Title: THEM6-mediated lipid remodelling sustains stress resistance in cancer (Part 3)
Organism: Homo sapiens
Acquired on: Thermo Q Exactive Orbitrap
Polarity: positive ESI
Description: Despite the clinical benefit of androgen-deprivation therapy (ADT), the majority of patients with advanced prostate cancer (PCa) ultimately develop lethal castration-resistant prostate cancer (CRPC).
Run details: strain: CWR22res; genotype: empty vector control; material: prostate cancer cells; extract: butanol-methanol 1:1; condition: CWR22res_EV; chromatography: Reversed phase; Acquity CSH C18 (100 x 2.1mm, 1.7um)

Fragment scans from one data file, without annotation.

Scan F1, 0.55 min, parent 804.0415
m/e,Height
78.8702,80
186.0759,110
204.0858,999
318.2272,93
452.5487,117
453.7497,80
456.5559,95
579.5538,100

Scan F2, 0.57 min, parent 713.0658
m/e,Height
60.0260,48
138.0733,67
166.8629,80
177.0427,190
179.0404,186
181.0367,84
283.0483,342
285.0454,999
287.0430,414
289.0398,100
336.0519,89
337.0828,80
338.0499,429
340.0457,467
391.0522,70

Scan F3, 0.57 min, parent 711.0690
m/e,Height
69.0151,88
88.9113,113
105.0902,101
177.0430,310
178.8433,109
283.0493,709
285.0469,999
287.0421,189
336.0509,290
338.0495,662
340.0452,227
438.0923,138
449.3817,111

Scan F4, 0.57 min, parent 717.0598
m/e,Height
63.0351,218
214.0052,256
225.0423,280
251.2922,252
268.0807,303
285.0480,329
287.0430,780
289.0400,391
292.9601,999
340.0449,434
342.0448,283
345.9603,305
517.9242,297

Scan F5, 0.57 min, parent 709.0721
m/e,Height
58.9893,257
59.9097,244
132.9482,321
283.0495,999
285.0454,353
336.0507,654
338.0508,403
355.2926,320
397.0936,356
655.1506,390

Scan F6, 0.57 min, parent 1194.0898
m/e,Height
104.3635,720
115.2301,739
136.3518,687
184.8593,805
244.5261,689
333.2020,942
926.5299,999

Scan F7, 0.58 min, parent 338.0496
m/e,Height
104.1067,116
160.0330,21
164.0289,63
164.9298,46
191.0392,105
221.0181,167
242.0006,70
280.0912,999
338.0473,24

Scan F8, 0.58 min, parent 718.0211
m/e,Height
64.9856,871
159.0995,759
303.3695,981
413.6718,999

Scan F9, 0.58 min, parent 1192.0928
m/e,Height
102.0103,673
112.1471,679
131.8230,770
291.2838,764
537.0273,749
598.3356,822
816.1418,999

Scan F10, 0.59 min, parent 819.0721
m/e,Height
62.4319,837
76.8322,829
79.2144,844
93.1002,929
123.3517,894
127.8622,922
138.1600,964
212.5041,999
272.5083,939

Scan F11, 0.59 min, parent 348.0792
m/e,Height
104.1068,130
169.9851,65
198.9733,45
221.0176,165
280.0911,999

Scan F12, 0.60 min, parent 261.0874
m/e,Height
62.9819,59
80.9478,175
82.9446,266
104.9922,128
119.9130,28
134.0188,51
135.0024,303
135.0225,50
142.9476,44
150.0139,101
160.0345,120
162.0486,33
164.9297,171
192.9984,82
193.0451,32
202.0078,54
203.0140,53
214.0069,37
215.0096,106
220.0185,399
224.8859,39
261.0870,999
